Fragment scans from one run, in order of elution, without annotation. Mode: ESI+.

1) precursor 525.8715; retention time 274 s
436.0099 = 92 / 451.3338 = 115 / 465.0798 = 109 / 466.0292 = 114 / 479.9617 = 999 / 480.5576 = 109 / 480.9301 = 435 / 481.4603 = 179 / 482.0452 = 176 / 483.8947 = 182 / 492.0107 = 92 / 495.0072 = 110 / 499.9839 = 86 / 501.7880 = 90 / 506.0764 = 300 / 507.0848 = 336 / 508.0690 = 227 / 509.1226 = 101

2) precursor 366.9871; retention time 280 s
164.9674 = 201 / 209.1572 = 44 / 237.9995 = 578 / 239.0349 = 105 / 249.9643 = 204 / 250.8833 = 112 / 251.7788 = 73 / 279.9874 = 104 / 282.0062 = 999 / 283.0247 = 122 / 299.8917 = 128 / 300.7796 = 187 / 301.1950 = 160 / 302.0146 = 186 / 302.3252 = 44 / 323.0287 = 179 / 343.9841 = 55 / 366.9875 = 176

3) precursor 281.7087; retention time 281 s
125.9983 = 27 / 139.0668 = 26 / 147.0294 = 513 / 153.0450 = 150 / 178.0214 = 40 / 180.0258 = 999 / 180.9897 = 70 / 182.0209 = 138 / 203.1157 = 24 / 234.9960 = 28 / 235.9422 = 75 / 237.9648 = 295 / 248.0871 = 25 / 252.1678 = 31 / 253.1681 = 29 / 262.0385 = 63 / 263.0945 = 60 / 264.0309 = 33

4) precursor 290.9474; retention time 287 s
123.0529 = 317 / 141.1052 = 61 / 150.9765 = 63 / 166.9867 = 138 / 168.9894 = 61 / 193.0255 = 372 / 194.9654 = 257 / 204.9922 = 115 / 213.0773 = 94 / 220.9942 = 112 / 227.0778 = 107 / 230.9931 = 80 / 245.0654 = 101 / 249.0083 = 67 / 254.9275 = 94 / 271.0181 = 49 / 272.0789 = 53 / 273.0540 = 999

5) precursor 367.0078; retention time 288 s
136.9904 = 149 / 220.9549 = 122 / 253.9817 = 187 / 282.0511 = 211 / 293.2211 = 184 / 319.1483 = 119 / 320.8608 = 144 / 322.0208 = 155 / 329.0815 = 147 / 330.0254 = 122 / 334.9661 = 125 / 338.9724 = 136 / 347.1043 = 999 / 347.9489 = 277 / 348.1529 = 254 / 348.9827 = 526 / 349.1729 = 217 / 350.0389 = 269

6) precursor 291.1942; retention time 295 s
123.0640 = 599 / 151.0490 = 97 / 163.0685 = 81 / 167.0158 = 180 / 168.9983 = 235 / 181.0057 = 80 / 189.0827 = 76 / 193.0064 = 681 / 194.9617 = 441 / 205.0108 = 177 / 213.0679 = 201 / 220.9471 = 114 / 227.0465 = 133 / 231.0419 = 149 / 245.0141 = 103 / 255.0349 = 147 / 273.0623 = 999 / 274.0989 = 88

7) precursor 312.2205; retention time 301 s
117.0916 = 121 / 121.0651 = 87 / 137.1133 = 93 / 143.0459 = 69 / 145.0489 = 656 / 146.0093 = 65 / 162.0016 = 136 / 170.0346 = 64 / 176.0073 = 67 / 177.0193 = 999 / 178.0343 = 105 / 188.0413 = 234 / 192.0333 = 119 / 218.0440 = 145 / 267.1080 = 68 / 268.0696 = 70 / 292.0894 = 89 / 295.1449 = 108

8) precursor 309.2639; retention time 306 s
123.0527 = 407 / 124.0312 = 58 / 141.0630 = 624 / 142.1196 = 44 / 151.0554 = 246 / 159.0903 = 410 / 160.0438 = 46 / 168.9801 = 999 / 170.0168 = 52 / 193.1237 = 45 / 194.9820 = 59 / 221.0080 = 73 / 247.0499 = 33 / 249.0693 = 85 / 263.0246 = 58 / 273.0098 = 96 / 291.0436 = 544 / 292.0641 = 93

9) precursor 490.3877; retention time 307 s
159.0099 = 54 / 168.9844 = 58 / 170.0477 = 43 / 193.0641 = 43 / 210.7861 = 40 / 273.1032 = 48 / 291.1649 = 94 / 309.0338 = 737 / 310.0199 = 54 / 311.0043 = 43 / 335.0712 = 106 / 336.0475 = 999 / 337.0181 = 793 / 338.0375 = 360 / 364.7140 = 44 / 472.0825 = 70 / 478.2353 = 62 / 481.9905 = 37

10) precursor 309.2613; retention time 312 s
123.0599 = 490 / 141.0607 = 483 / 142.1176 = 57 / 151.0065 = 399 / 159.0891 = 505 / 160.1133 = 74 / 169.0294 = 826 / 170.0376 = 69 / 193.0539 = 37 / 194.9529 = 37 / 213.0082 = 36 / 221.0153 = 69 / 245.1061 = 37 / 249.1118 = 76 / 263.0817 = 45 / 273.1139 = 133 / 291.0477 = 999 / 292.0565 = 185

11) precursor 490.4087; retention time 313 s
159.0699 = 63 / 169.0059 = 92 / 192.9605 = 61 / 291.1132 = 124 / 309.0793 = 773 / 310.0640 = 89 / 328.0208 = 90 / 328.9821 = 71 / 335.0816 = 117 / 336.0391 = 999 / 337.0319 = 990 / 338.0174 = 563 / 339.0537 = 156 / 429.1335 = 57 / 460.2018 = 70 / 472.0814 = 341 / 473.0854 = 138 / 474.0207 = 62

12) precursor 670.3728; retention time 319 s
380.0446 = 144 / 460.0299 = 486 / 460.9891 = 97 / 478.0879 = 409 / 479.0638 = 104 / 530.0378 = 147 / 553.1195 = 96 / 554.0011 = 999 / 554.9868 = 392 / 572.0211 = 187 / 572.9897 = 122 / 590.0723 = 100 / 606.0598 = 168 / 636.1622 = 138 / 651.1752 = 220 / 652.1039 = 467 / 653.0861 = 339 / 654.0939 = 876

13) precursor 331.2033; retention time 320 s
161.0812 = 52 / 190.9931 = 109 / 232.9667 = 999 / 244.9906 = 51 / 273.0479 = 90 / 284.1183 = 100 / 285.1128 = 149 / 287.0765 = 75 / 289.0992 = 50 / 301.1077 = 75 / 302.0911 = 61 / 303.1069 = 55 / 311.0923 = 420 / 312.0782 = 242 / 313.0304 = 445 / 313.3509 = 63 / 314.1036 = 141 / 327.8687 = 58

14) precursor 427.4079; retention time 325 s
195.0452 = 225 / 213.0465 = 191 / 232.9707 = 310 / 241.0058 = 201 / 259.0000 = 999 / 261.0129 = 570 / 273.0983 = 302 / 278.9951 = 724 / 291.0463 = 501 / 344.9776 = 207 / 363.0280 = 382 / 373.0298 = 288 / 381.0613 = 536 / 391.0158 = 885 / 392.0607 = 215 / 408.8114 = 175 / 409.0472 = 783 / 410.0956 = 319

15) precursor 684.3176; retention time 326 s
522.0775 = 214 / 542.0210 = 237 / 548.0757 = 245 / 549.0792 = 192 / 571.0758 = 137 / 593.0571 = 144 / 646.2344 = 132 / 647.1370 = 208 / 648.1384 = 283 / 649.0490 = 206 / 650.1236 = 159 / 651.1573 = 221 / 664.1238 = 436 / 665.1093 = 521 / 666.0215 = 999 / 666.2445 = 228 / 667.0062 = 583 / 667.1766 = 156

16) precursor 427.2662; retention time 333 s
194.9615 = 152 / 232.9750 = 147 / 259.0228 = 537 / 260.9505 = 221 / 273.0510 = 162 / 278.9755 = 418 / 291.0458 = 492 / 314.1022 = 168 / 363.0685 = 190 / 381.0407 = 437 / 383.1186 = 148 / 390.9662 = 207 / 400.1922 = 442 / 408.0988 = 536 / 409.0417 = 999 / 409.9995 = 133 / 410.2079 = 188 / 411.1236 = 291

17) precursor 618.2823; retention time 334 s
297.0800 = 86 / 298.0808 = 142 / 320.1022 = 259 / 357.1176 = 368 / 358.1048 = 103 / 422.1203 = 66 / 461.1385 = 74 / 480.1636 = 60 / 481.1474 = 999 / 482.1589 = 194 / 488.1541 = 561 / 489.1518 = 175 / 558.1760 = 89 / 582.1649 = 72 / 598.9197 = 89 / 599.1455 = 107 / 600.0787 = 171 / 601.9705 = 119

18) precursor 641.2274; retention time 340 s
364.1173 = 11 / 460.2272 = 19 / 461.0964 = 13 / 486.1078 = 88 / 487.1186 = 55 / 488.1093 = 161 / 489.0940 = 67 / 504.1060 = 40 / 505.0827 = 16 / 621.1535 = 32 / 622.3149 = 39 / 623.1733 = 999 / 624.1361 = 279

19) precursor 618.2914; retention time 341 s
272.0933 = 372 / 297.0617 = 315 / 298.1202 = 231 / 320.1428 = 488 / 357.0823 = 621 / 460.0436 = 406 / 461.1620 = 306 / 462.1425 = 670 / 481.1321 = 999 / 482.1527 = 368 / 487.0608 = 502 / 488.1624 = 639 / 489.1836 = 244 / 558.1305 = 316 / 599.0612 = 512 / 600.0949 = 716 / 601.0754 = 775 / 602.1896 = 254

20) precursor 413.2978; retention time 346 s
123.0193 = 87 / 124.0903 = 12 / 169.0246 = 213 / 175.0966 = 10 / 193.0292 = 21 / 199.0829 = 12 / 217.0471 = 31 / 227.0314 = 16 / 245.0354 = 999 / 246.0254 = 115 / 246.9909 = 24 / 291.0316 = 36 / 367.0118 = 35 / 368.0211 = 16 / 368.9753 = 12 / 394.9602 = 20

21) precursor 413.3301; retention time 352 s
123.0834 = 182 / 124.0994 = 13 / 151.0400 = 10 / 169.0488 = 276 / 175.0715 = 20 / 192.9907 = 23 / 217.0461 = 65 / 245.0408 = 999 / 246.0596 = 111 / 247.0280 = 14 / 273.0790 = 29 / 291.0766 = 224 / 292.0822 = 31 / 367.0476 = 36 / 368.0061 = 12 / 385.0633 = 10 / 395.0169 = 52 / 396.0048 = 19

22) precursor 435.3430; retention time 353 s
269.1592 = 23 / 313.0693 = 771 / 314.0609 = 127 / 315.0344 = 21 / 345.0424 = 26 / 373.0656 = 294 / 374.1235 = 52 / 375.0518 = 14 / 389.0686 = 999 / 390.0801 = 201 / 391.0452 = 89 / 416.0031 = 24 / 417.0195 = 29 / 418.1597 = 15

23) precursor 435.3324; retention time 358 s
269.0290 = 19 / 271.1475 = 23 / 291.1039 = 25 / 313.0616 = 892 / 314.0317 = 158 / 316.0569 = 16 / 345.0415 = 26 / 363.0930 = 23 / 373.0918 = 267 / 374.0200 = 34 / 389.0471 = 999 / 390.0406 = 182 / 391.0611 = 90 / 392.1991 = 17 / 407.0301 = 17 / 416.1182 = 28 / 417.0420 = 57 / 418.0695 = 34

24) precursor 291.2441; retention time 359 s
123.1023 = 355 / 167.0311 = 149 / 180.9826 = 102 / 189.0132 = 114 / 193.0066 = 728 / 194.9879 = 410 / 204.9933 = 102 / 213.0862 = 202 / 221.0300 = 138 / 227.1078 = 126 / 231.0191 = 192 / 245.1313 = 141 / 247.0425 = 105 / 249.1607 = 97 / 255.0380 = 181 / 271.1010 = 111 / 273.0654 = 999 / 274.0977 = 94

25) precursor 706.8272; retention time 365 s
366.2148 = 19 / 380.2809 = 26 / 380.4163 = 12 / 398.3184 = 406 / 399.3059 = 33 / 400.3350 = 35 / 560.3489 = 999 / 561.3457 = 415 / 562.4073 = 88 / 672.0482 = 17 / 690.2375 = 11

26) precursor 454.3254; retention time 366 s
164.0681 = 78 / 192.9411 = 55 / 273.0737 = 45 / 291.0767 = 999 / 292.0803 = 118 / 363.3795 = 58 / 365.9793 = 47 / 367.0523 = 65 / 407.1083 = 53 / 409.0873 = 86 / 417.0905 = 71 / 422.0221 = 53 / 424.1285 = 47 / 435.1112 = 182 / 436.1420 = 221 / 437.1189 = 200 / 438.1150 = 105 / 438.7982 = 45

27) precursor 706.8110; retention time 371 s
366.2962 = 38 / 367.2430 = 17 / 380.3699 = 21 / 398.3582 = 344 / 399.3251 = 76 / 400.4905 = 17 / 417.2885 = 19 / 438.1777 = 19 / 560.3560 = 999 / 561.3600 = 471 / 562.3061 = 48 / 587.1145 = 19 / 671.1206 = 21 / 687.0671 = 28 / 687.2795 = 16 / 688.1991 = 47 / 689.1705 = 39 / 690.2902 = 28

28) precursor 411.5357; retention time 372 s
123.0588 = 152 / 124.0983 = 19 / 143.1155 = 25 / 150.9670 = 23 / 169.0036 = 342 / 199.1355 = 57 / 217.0675 = 23 / 242.9947 = 999 / 244.0107 = 138 / 245.0592 = 135 / 291.0811 = 70 / 352.0219 = 18 / 364.9217 = 40 / 374.9832 = 23 / 375.8967 = 33 / 393.0799 = 70 / 394.0335 = 17 / 395.2234 = 25

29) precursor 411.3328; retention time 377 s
120.0225 = 30 / 123.0663 = 41 / 150.9049 = 19 / 168.9849 = 112 / 193.0220 = 23 / 242.1510 = 28 / 243.0217 = 297 / 244.0276 = 46 / 245.0256 = 58 / 291.0519 = 999 / 292.0328 = 168 / 293.0406 = 19 / 350.1671 = 20 / 377.0300 = 29 / 393.0163 = 40 / 393.2027 = 21 / 394.1208 = 22 / 394.9977 = 26

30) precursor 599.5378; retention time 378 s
424.1886 = 34 / 442.1594 = 47 / 443.1960 = 25 / 460.1989 = 50 / 478.2530 = 143 / 479.3510 = 39 / 502.2542 = 24 / 519.2295 = 58 / 520.2302 = 33 / 537.2352 = 31 / 545.1976 = 86 / 546.2310 = 43 / 563.1943 = 216 / 564.2290 = 62 / 565.1755 = 40 / 581.1897 = 999 / 582.2161 = 267 / 583.1559 = 92

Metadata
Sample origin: Fungi
Instrument: amaZon X
Preparation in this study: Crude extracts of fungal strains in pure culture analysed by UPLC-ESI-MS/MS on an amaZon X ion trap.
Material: crude extract of pure fungal culture
Method: UPLC-ESI-MS/MS, amaZon X
Setting: root endosphere isolate
Data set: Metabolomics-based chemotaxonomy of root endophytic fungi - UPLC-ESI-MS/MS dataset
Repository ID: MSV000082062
